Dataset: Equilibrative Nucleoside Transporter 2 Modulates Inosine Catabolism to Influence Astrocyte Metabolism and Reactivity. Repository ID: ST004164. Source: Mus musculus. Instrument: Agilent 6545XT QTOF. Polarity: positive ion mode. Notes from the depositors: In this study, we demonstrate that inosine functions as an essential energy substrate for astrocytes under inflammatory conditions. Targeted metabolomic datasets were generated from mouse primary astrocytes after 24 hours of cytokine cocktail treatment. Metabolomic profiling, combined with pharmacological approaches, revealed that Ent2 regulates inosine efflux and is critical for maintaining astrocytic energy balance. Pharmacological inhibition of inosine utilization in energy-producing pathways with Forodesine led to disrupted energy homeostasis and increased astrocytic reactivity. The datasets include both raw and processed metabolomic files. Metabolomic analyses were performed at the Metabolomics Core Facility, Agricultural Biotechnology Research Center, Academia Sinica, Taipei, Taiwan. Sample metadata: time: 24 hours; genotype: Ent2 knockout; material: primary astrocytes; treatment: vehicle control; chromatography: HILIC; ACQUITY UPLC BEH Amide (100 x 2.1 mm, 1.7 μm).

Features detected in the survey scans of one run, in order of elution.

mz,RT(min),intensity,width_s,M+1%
156.139,7.45,4.0e2,8,-
180.904,7.45,2.8e2,7,-
182.081,7.45,2.6e2,5,-
823.595,7.46,5.0e2,4,101
421.328,7.46,3.9e2,26,-
218.185,7.47,3.0e2,4,-
112.076,7.48,3.5e2,4,-
129.102,7.49,3.7e2,10,-
251.982,7.50,3.9e2,6,-
99.099,7.50,3.4e2,10,-
147.169,7.51,4.9e2,61,-
108.044,7.51,2.7e2,7,-
121.040,7.54,2.8e2,5,-
105.954,7.54,2.6e2,2,-
483.273,7.55,3.4e2,5,-
165.054,7.55,3.5e2,6,-
427.377,7.55,3.3e2,4,-
437.097,7.56,4.9e2,75,-
100.076,7.56,3.9e2,11,-
112.076,7.56,3.5e2,5,-
137.097,7.56,3.3e2,19,-
482.270,7.58,1.3e3,8,-
195.138,7.60,3.3e2,14,-
715.500,7.60,9.3e2,4,50
716.359,7.60,7.5e2,3,-
724.504,7.60,6.8e2,4,-
736.357,7.60,6.0e2,3,-
626.815,7.60,5.3e2,6,-
835.415,7.60,5.2e2,4,-
1008.898,7.60,4.1e2,2,-
838.414,7.60,2.9e2,2,-
721.075,7.61,1.3e3,3,-
1242.127,7.61,1.3e3,3,-
624.317,7.61,1.3e3,5,-
721.217,7.61,1.2e3,4,-
1000.894,7.61,1.1e3,3,85
715.355,7.61,9.7e2,3,-
840.918,7.61,9.6e2,3,104
1002.697,7.61,9.2e2,2,-
841.418,7.61,9.1e2,3,-
735.784,7.61,8.9e2,3,-
715.643,7.61,8.6e2,3,-
1029.895,7.61,8.3e2,3,-
724.647,7.61,8.2e2,4,-
831.417,7.61,7.9e2,3,-
736.213,7.61,7.7e2,3,-
715.213,7.61,7.3e2,3,-
721.503,7.61,7.0e2,4,-
1029.693,7.61,6.7e2,3,64
871.576,7.61,6.3e2,3,-
724.791,7.61,6.2e2,4,-
845.251,7.61,6.1e2,3,91
1013.295,7.61,5.4e2,2,-
730.794,7.61,5.2e2,2,-
1013.496,7.61,4.9e2,2,92
1013.697,7.61,4.9e2,3,85
1009.299,7.61,4.8e2,2,-
1005.293,7.61,4.7e2,3,-
730.935,7.61,4.7e2,2,-
721.648,7.61,4.7e2,3,-
624.570,7.61,4.6e2,2,-
1247.371,7.61,4.6e2,2,-
725.076,7.61,4.5e2,3,-
730.651,7.61,4.2e2,2,-
1006.097,7.61,4.2e2,3,-
1247.121,7.61,4.0e2,2,-
1009.497,7.61,4.0e2,2,-
626.939,7.61,4.0e2,3,-
739.500,7.61,3.7e2,2,-
1018.693,7.61,3.7e2,2,-
718.929,7.61,3.4e2,2,-
727.365,7.61,3.0e2,3,-
1241.375,7.62,1.2e3,4,161
721.361,7.62,1.1e3,4,-
736.071,7.62,1.0e3,3,-
735.928,7.62,1.0e3,3,-
1005.493,7.62,9.8e2,3,-
1030.094,7.62,9.7e2,3,-
621.945,7.62,9.4e2,4,-
1005.694,7.62,9.2e2,3,-
1001.696,7.62,9.0e2,3,-
720.930,7.62,8.4e2,3,-
832.420,7.62,8.2e2,3,-
858.247,7.62,8.0e2,4,156
1030.293,7.62,7.9e2,3,-
716.074,7.62,7.5e2,3,-
1014.298,7.62,7.5e2,3,-
1005.895,7.62,6.7e2,3,-
713.649,7.62,6.4e2,4,-
845.083,7.62,6.0e2,3,106
1014.098,7.62,5.8e2,3,-
862.914,7.62,5.7e2,2,-
1034.894,7.62,5.7e2,2,-
834.246,7.62,5.5e2,2,165
838.081,7.62,5.3e2,3,-
720.788,7.62,5.3e2,2,-
1030.495,7.62,5.1e2,3,-
1241.123,7.62,5.1e2,3,-
862.748,7.62,5.1e2,3,-
1000.695,7.62,4.9e2,3,-
